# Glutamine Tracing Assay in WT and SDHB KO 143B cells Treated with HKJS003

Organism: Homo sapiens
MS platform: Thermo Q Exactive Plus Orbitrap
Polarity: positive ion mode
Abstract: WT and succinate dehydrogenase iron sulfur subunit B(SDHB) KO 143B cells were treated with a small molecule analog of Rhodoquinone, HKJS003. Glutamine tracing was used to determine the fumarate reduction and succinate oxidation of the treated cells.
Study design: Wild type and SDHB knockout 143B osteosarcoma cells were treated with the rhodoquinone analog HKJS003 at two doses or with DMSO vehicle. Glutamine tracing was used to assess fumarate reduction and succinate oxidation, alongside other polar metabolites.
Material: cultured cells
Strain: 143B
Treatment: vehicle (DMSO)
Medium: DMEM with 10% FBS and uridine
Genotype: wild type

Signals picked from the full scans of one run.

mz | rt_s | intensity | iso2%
130.154 | 591 | 8.3e4 | -
219.006 | 591 | 5.7e4 | -
210.099 | 591 | 5.2e4 | -
106.087 | 591 | 4.0e4 | -
276.156 | 593 | 1.6e5 | -
205.082 | 593 | 1.2e5 | -
258.663 | 593 | 5.4e4 | -
114.105 | 593 | 3.2e4 | -
125.096 | 593 | 3.1e4 | -
510.994 | 594 | 2.3e5 | -
260.197 | 594 | 1.2e5 | -
725.926 | 594 | 7.3e4 | -
167.082 | 594 | 6.1e4 | -
567.970 | 594 | 5.8e4 | -
573.992 | 594 | 4.8e4 | -
536.374 | 594 | 4.3e4 | -
135.081 | 594 | 4.3e4 | -
251.201 | 594 | 4.0e4 | -
570.999 | 595 | 3.5e5 | 25
627.949 | 595 | 1.6e5 | -
529.988 | 595 | 1.2e5 | -
222.117 | 595 | 8.1e4 | -
211.096 | 595 | 4.6e4 | -
166.046 | 595 | 4.2e4 | -
143.118 | 595 | 3.6e4 | -
546.999 | 597 | 6.7e4 | -
502.987 | 597 | 4.5e4 | -
184.082 | 597 | 4.4e4 | -
141.066 | 597 | 4.0e4 | -
605.018 | 597 | 3.8e4 | -
186.016 | 598 | 3.1e5 | -
567.063 | 598 | 1.7e5 | -
553.061 | 598 | 1.6e5 | -
97.029 | 598 | 1.4e5 | -
187.013 | 598 | 7.8e4 | -
532.965 | 598 | 6.3e4 | -
665.040 | 598 | 4.3e4 | -
212.106 | 598 | 4.1e4 | -
708.513 | 598 | 3.2e4 | -
612.120 | 600 | 3.5e5 | -
589.045 | 600 | 3.1e5 | -
450.067 | 600 | 1.6e5 | -
88.040 | 600 | 1.2e5 | -
105.104 | 600 | 6.8e4 | -
176.038 | 600 | 6.8e4 | -
134.045 | 600 | 5.7e4 | -
137.059 | 600 | 5.4e4 | -
155.107 | 600 | 4.1e4 | -
105.114 | 600 | 3.9e4 | -
205.155 | 601 | 1.8e5 | -
104.110 | 601 | 9.5e4 | -
611.027 | 601 | 9.1e4 | -
123.117 | 601 | 5.4e4 | -
97.065 | 601 | 4.4e4 | -
575.031 | 601 | 3.9e4 | -
149.059 | 601 | 3.9e4 | -
213.094 | 601 | 3.8e4 | -
132.066 | 601 | 3.1e4 | -
191.066 | 603 | 2.5e5 | -
426.991 | 603 | 1.3e5 | -
104.111 | 603 | 1.0e5 | -
207.998 | 603 | 6.2e4 | -
124.044 | 603 | 4.0e4 | -
358.234 | 603 | 3.7e4 | -
436.342 | 603 | 3.7e4 | -
291.130 | 604 | 2.2e5 | -
294.140 | 604 | 6.8e4 | -
319.114 | 604 | 5.1e4 | -
192.063 | 604 | 5.0e4 | -
126.078 | 604 | 4.2e4 | -
165.102 | 604 | 3.3e4 | -
196.133 | 604 | 3.3e4 | -
88.079 | 604 | 3.2e4 | -
295.143 | 606 | 2.0e5 | -
190.108 | 606 | 8.4e4 | -
130.154 | 606 | 7.9e4 | -
293.136 | 606 | 6.3e4 | -
214.099 | 606 | 5.8e4 | -
208.133 | 606 | 4.5e4 | -
337.172 | 607 | 1.1e5 | -
97.040 | 607 | 3.9e4 | -
132.056 | 607 | 3.8e4 | -
232.170 | 607 | 3.6e4 | -
300.984 | 609 | 8.9e4 | -
303.048 | 609 | 7.8e4 | -
364.065 | 609 | 6.5e4 | -
123.092 | 609 | 5.0e4 | -
618.074 | 609 | 4.8e4 | -
111.081 | 609 | 3.2e4 | -
118.091 | 610 | 5.8e4 | -
309.166 | 610 | 5.1e4 | -
237.185 | 610 | 4.1e4 | -
259.957 | 610 | 3.3e4 | -
131.165 | 611 | 5.1e4 | -
183.138 | 611 | 4.1e4 | -
186.197 | 611 | 3.9e4 | -
200.128 | 611 | 3.2e4 | -
261.037 | 613 | 3.6e5 | -
243.027 | 613 | 3.5e5 | -
333.058 | 613 | 8.9e4 | -
543.049 | 613 | 6.7e4 | -
483.015 | 613 | 3.9e4 | -
139.098 | 613 | 3.2e4 | -
98.985 | 614 | 2.9e5 | -
278.064 | 614 | 2.1e5 | -
109.029 | 614 | 1.0e5 | -
298.993 | 614 | 7.2e4 | -
744.083 | 614 | 5.5e4 | -
521.067 | 614 | 5.0e4 | -
141.091 | 614 | 4.4e4 | -
128.082 | 614 | 4.0e4 | -
118.083 | 614 | 3.9e4 | -
570.457 | 614 | 3.6e4 | -
141.066 | 614 | 3.5e4 | -
222.112 | 614 | 3.5e4 | -
148.061 | 616 | 2.3e5 | -
207.005 | 616 | 2.1e5 | -
427.095 | 616 | 2.0e5 | -
140.011 | 616 | 1.6e5 | -
305.001 | 616 | 1.3e5 | -
432.112 | 616 | 1.0e5 | -
130.154 | 616 | 8.3e4 | -
402.978 | 616 | 7.8e4 | -
99.045 | 616 | 5.3e4 | -
424.960 | 616 | 4.1e4 | -
449.077 | 616 | 4.1e4 | -
168.066 | 616 | 3.8e4 | -
178.086 | 616 | 3.4e4 | -
170.154 | 616 | 3.1e4 | -
175.144 | 617 | 2.7e5 | -
327.080 | 617 | 1.3e5 | -
617.948 | 617 | 8.3e4 | -
433.109 | 617 | 7.5e4 | -
440.963 | 617 | 4.6e4 | -
182.081 | 617 | 3.0e4 | -
144.048 | 619 | 2.9e5 | -
283.117 | 619 | 1.8e5 | -
706.083 | 619 | 7.5e4 | -
310.115 | 619 | 6.1e4 | -
192.102 | 619 | 4.6e4 | -
133.086 | 619 | 4.3e4 | -
288.134 | 620 | 2.8e5 | -
289.131 | 620 | 2.3e5 | -
277.103 | 620 | 9.9e4 | -
284.114 | 620 | 9.1e4 | -
706.225 | 620 | 7.8e4 | -
286.127 | 620 | 7.0e4 | -
405.023 | 620 | 5.8e4 | -
287.124 | 620 | 5.1e4 | -
152.082 | 620 | 4.5e4 | -
215.158 | 620 | 4.2e4 | -
192.062 | 620 | 3.0e4 | -
84.056 | 620 | 2.9e4 | -
240.925 | 622 | 4.4e4 | -
143.118 | 622 | 4.3e4 | -
160.097 | 622 | 4.2e4 | -
130.166 | 622 | 3.7e4 | -
167.118 | 622 | 3.6e4 | -
442.147 | 623 | 5.8e4 | -
118.091 | 623 | 4.7e4 | -
245.057 | 623 | 4.6e4 | -
87.045 | 623 | 3.6e4 | -
151.071 | 623 | 3.3e4 | -
253.180 | 623 | 3.1e4 | -
336.140 | 624 | 1.3e5 | -
183.975 | 624 | 1.1e5 | -
291.082 | 624 | 1.0e5 | -
188.176 | 624 | 8.6e4 | -
134.045 | 624 | 6.9e4 | -
123.075 | 624 | 5.6e4 | -
166.117 | 624 | 4.2e4 | -
105.070 | 624 | 4.2e4 | -
178.036 | 624 | 3.9e4 | -
142.142 | 624 | 3.6e4 | -
218.984 | 626 | 8.0e4 | -
290.146 | 626 | 7.2e4 | -
335.090 | 626 | 6.8e4 | -
313.064 | 626 | 6.6e4 | -
91.055 | 626 | 6.3e4 | -
336.087 | 626 | 5.9e4 | -
380.858 | 626 | 5.8e4 | -
379.916 | 626 | 4.4e4 | -
232.170 | 626 | 4.4e4 | -
259.957 | 626 | 3.5e4 | -
210.113 | 626 | 3.3e4 | -
298.097 | 627 | 1.1e5 | -
106.053 | 627 | 5.6e4 | -
198.017 | 627 | 4.4e4 | -
340.885 | 627 | 3.4e4 | -
203.007 | 629 | 3.0e5 | -
243.074 | 629 | 5.9e4 | -
168.077 | 629 | 3.7e4 | -
300.892 | 630 | 9.7e4 | -
526.432 | 630 | 4.2e4 | -
186.197 | 630 | 3.8e4 | -
145.142 | 630 | 3.5e4 | -
165.071 | 630 | 3.1e4 | -
358.234 | 630 | 3.1e4 | -
99.100 | 630 | 2.8e4 | -
708.512 | 630 | 2.6e4 | -
128.954 | 632 | 1.0e5 | -
110.097 | 632 | 5.7e4 | -
154.990 | 632 | 5.3e4 | -
158.922 | 632 | 5.2e4 | -
150.128 | 632 | 4.8e4 | -
167.093 | 632 | 4.2e4 | -
106.087 | 632 | 3.3e4 | -
322.874 | 632 | 3.2e4 | -
129.139 | 633 | 3.7e4 | -
358.876 | 633 | 3.7e4 | -
236.165 | 633 | 3.7e4 | -
150.027 | 633 | 3.3e4 | -
111.081 | 633 | 2.9e4 | -
164.930 | 635 | 1.6e5 | -
262.907 | 635 | 1.5e5 | -
484.277 | 635 | 1.4e5 | -
220.925 | 635 | 1.1e5 | -
130.154 | 635 | 9.3e4 | -
108.058 | 635 | 5.2e4 | -
159.100 | 635 | 4.6e4 | -
391.284 | 635 | 4.1e4 | -
180.904 | 635 | 4.0e4 | -
200.201 | 635 | 3.9e4 | -
221.017 | 635 | 3.6e4 | -
259.190 | 635 | 2.8e4 | -
330.073 | 636 | 1.1e5 | -
201.973 | 636 | 8.2e4 | -
236.957 | 636 | 6.3e4 | -
223.955 | 636 | 4.9e4 | -
394.017 | 636 | 4.1e4 | -
205.004 | 636 | 4.1e4 | -
240.143 | 636 | 3.9e4 | -
149.060 | 636 | 3.7e4 | -
242.999 | 636 | 3.4e4 | -
313.321 | 636 | 2.9e4 | -
237.955 | 638 | 7.7e4 | -
132.056 | 638 | 3.9e4 | -
272.186 | 638 | 3.3e4 | -
122.007 | 639 | 4.7e4 | -
217.950 | 639 | 3.3e4 | -
192.062 | 639 | 3.3e4 | -
238.038 | 640 | 9.1e4 | -
281.939 | 640 | 4.4e4 | -
150.078 | 640 | 4.4e4 | -
244.033 | 640 | 3.8e4 | -
196.133 | 640 | 3.2e4 | -
84.064 | 640 | 3.1e4 | -
146.165 | 642 | 1.2e5 | -
444.032 | 642 | 4.9e4 | -
156.133 | 642 | 4.3e4 | -
137.096 | 642 | 3.3e4 | -
213.185 | 642 | 3.2e4 | -
214.180 | 642 | 3.1e4 | -
612.183 | 642 | 2.7e4 | -
205.155 | 643 | 1.2e5 | -
160.133 | 643 | 4.8e4 | -
277.103 | 645 | 1.4e5 | -
259.093 | 645 | 5.4e4 | -
272.222 | 645 | 3.8e4 | -
138.066 | 645 | 3.5e4 | -
163.123 | 645 | 3.5e4 | -
177.128 | 645 | 3.3e4 | -
196.170 | 645 | 3.0e4 | -
635.142 | 646 | 9.6e4 | -
130.154 | 646 | 9.0e4 | -
640.159 | 646 | 8.4e4 | -
669.079 | 646 | 8.4e4 | -
107.071 | 646 | 4.8e4 | -
399.145 | 646 | 4.3e4 | -
436.342 | 646 | 4.0e4 | -
130.166 | 646 | 3.3e4 | -
570.458 | 646 | 2.9e4 | -
127.112 | 646 | 2.8e4 | -
624.191 | 648 | 2.6e5 | 16
675.094 | 648 | 1.6e5 | -
623.194 | 648 | 1.6e5 | -
676.093 | 648 | 1.5e5 | -
617.169 | 648 | 1.5e5 | -
674.097 | 648 | 1.3e5 | -
616.170 | 648 | 1.2e5 | -
670.078 | 648 | 1.0e5 | -
671.076 | 648 | 9.1e4 | -
641.156 | 648 | 9.0e4 | -
680.110 | 648 | 6.9e4 | -
255.232 | 648 | 4.9e4 | -
141.066 | 648 | 3.4e4 | -
200.128 | 648 | 3.1e4 | -
622.185 | 649 | 1.1e5 | -
681.107 | 649 | 6.5e4 | -
394.353 | 649 | 4.9e4 | -
118.091 | 649 | 4.9e4 | -
127.123 | 649 | 4.6e4 | -
135.061 | 649 | 4.3e4 | -
646.172 | 649 | 4.2e4 | -
140.011 | 649 | 3.4e4 | -
213.094 | 649 | 2.8e4 | -
186.124 | 649 | 2.7e4 | -
263.088 | 651 | 2.0e5 | -
268.104 | 651 | 3.6e4 | -
178.086 | 651 | 3.5e4 | -
152.036 | 651 | 3.4e4 | -
254.082 | 652 | 6.5e4 | -
604.922 | 652 | 4.4e4 | -
164.144 | 652 | 4.2e4 | -
223.118 | 652 | 3.7e4 | -
239.164 | 652 | 3.6e4 | -
259.021 | 653 | 1.2e5 | -
245.077 | 653 | 1.1e5 | -
271.054 | 653 | 1.1e5 | -
202.997 | 653 | 7.6e4 | -
183.965 | 653 | 6.0e4 | -
253.085 | 653 | 4.9e4 | -
257.153 | 653 | 4.5e4 | -
250.069 | 653 | 4.1e4 | -
220.133 | 653 | 4.0e4 | -
120.091 | 653 | 3.8e4 | -
143.040 | 653 | 3.6e4 | -
206.152 | 655 | 2.3e5 | -
506.944 | 655 | 1.4e5 | 26
523.972 | 655 | 1.3e5 | -
166.015 | 655 | 1.2e5 | -
189.091 | 655 | 5.7e4 | -
299.014 | 655 | 4.9e4 | -
285.069 | 655 | 4.0e4 | -
74.105 | 655 | 3.7e4 | -
547.972 | 656 | 3.1e5 | 13
530.034 | 656 | 2.5e5 | -
142.939 | 656 | 1.3e5 | -
244.024 | 656 | 6.3e4 | -
108.058 | 656 | 5.7e4 | -
309.040 | 656 | 5.4e4 | -
322.090 | 656 | 4.1e4 | -
199.170 | 656 | 3.9e4 | -
375.045 | 656 | 3.8e4 | -
552.003 | 656 | 3.7e4 | -
506.961 | 658 | 1.7e5 | -
164.921 | 658 | 5.7e4 | -
528.941 | 658 | 5.2e4 | -
116.053 | 658 | 3.9e4 | -
377.229 | 658 | 3.4e4 | -
344.228 | 658 | 3.1e4 | -
212.106 | 659 | 3.6e4 | -
182.154 | 661 | 4.1e4 | -
297.057 | 662 | 1.0e5 | -
141.114 | 662 | 1.0e5 | -
301.070 | 662 | 9.1e4 | -
293.994 | 662 | 5.8e4 | -
333.003 | 662 | 4.2e4 | -
169.097 | 662 | 3.7e4 | -
117.111 | 662 | 3.4e4 | -
243.027 | 662 | 3.3e4 | -
259.191 | 662 | 2.9e4 | -
130.154 | 664 | 8.5e4 | -
236.998 | 664 | 7.1e4 | -
256.030 | 664 | 6.3e4 | -
260.044 | 664 | 5.9e4 | -
241.012 | 664 | 5.2e4 | -
290.978 | 664 | 4.1e4 | -
200.128 | 664 | 3.4e4 | -
109.065 | 664 | 2.9e4 | -
333.300 | 664 | 2.7e4 | -
331.007 | 665 | 9.2e4 | -
335.021 | 665 | 7.4e4 | -
186.197 | 665 | 4.0e4 | -
130.166 | 665 | 3.1e4 | -
165.050 | 665 | 2.8e4 | -
386.061 | 667 | 8.8e4 | -
289.981 | 667 | 5.7e4 | -
118.091 | 667 | 5.1e4 | -
123.092 | 667 | 4.6e4 | -
362.985 | 668 | 2.3e5 | -
384.967 | 668 | 1.5e5 | -
345.080 | 668 | 8.3e4 | -
91.055 | 668 | 7.6e4 | -
193.123 | 668 | 3.8e4 | -
279.102 | 668 | 3.7e4 | -
117.066 | 668 | 3.4e4 | -
341.003 | 669 | 9.9e4 | -
133.100 | 669 | 6.7e4 | -
300.984 | 669 | 4.2e4 | -
166.098 | 669 | 4.0e4 | -
138.066 | 669 | 3.8e4 | -
322.993 | 671 | 1.5e5 | -
440.963 | 671 | 4.9e4 | -
137.096 | 671 | 3.5e4 | -
144.066 | 671 | 3.1e4 | -
72.045 | 672 | 4.9e4 | -
400.970 | 672 | 4.4e4 | -
169.123 | 672 | 3.9e4 | -
232.170 | 672 | 3.7e4 | -
74.118 | 672 | 2.8e4 | -
484.990 | 674 | 2.8e5 | -
126.078 | 674 | 5.5e4 | -
222.112 | 674 | 5.0e4 | -
205.086 | 674 | 4.1e4 | -
108.058 | 674 | 3.8e4 | -
114.105 | 674 | 3.6e4 | -
153.033 | 674 | 3.5e4 | -
191.130 | 674 | 3.4e4 | -
506.973 | 674 | 3.3e4 | -
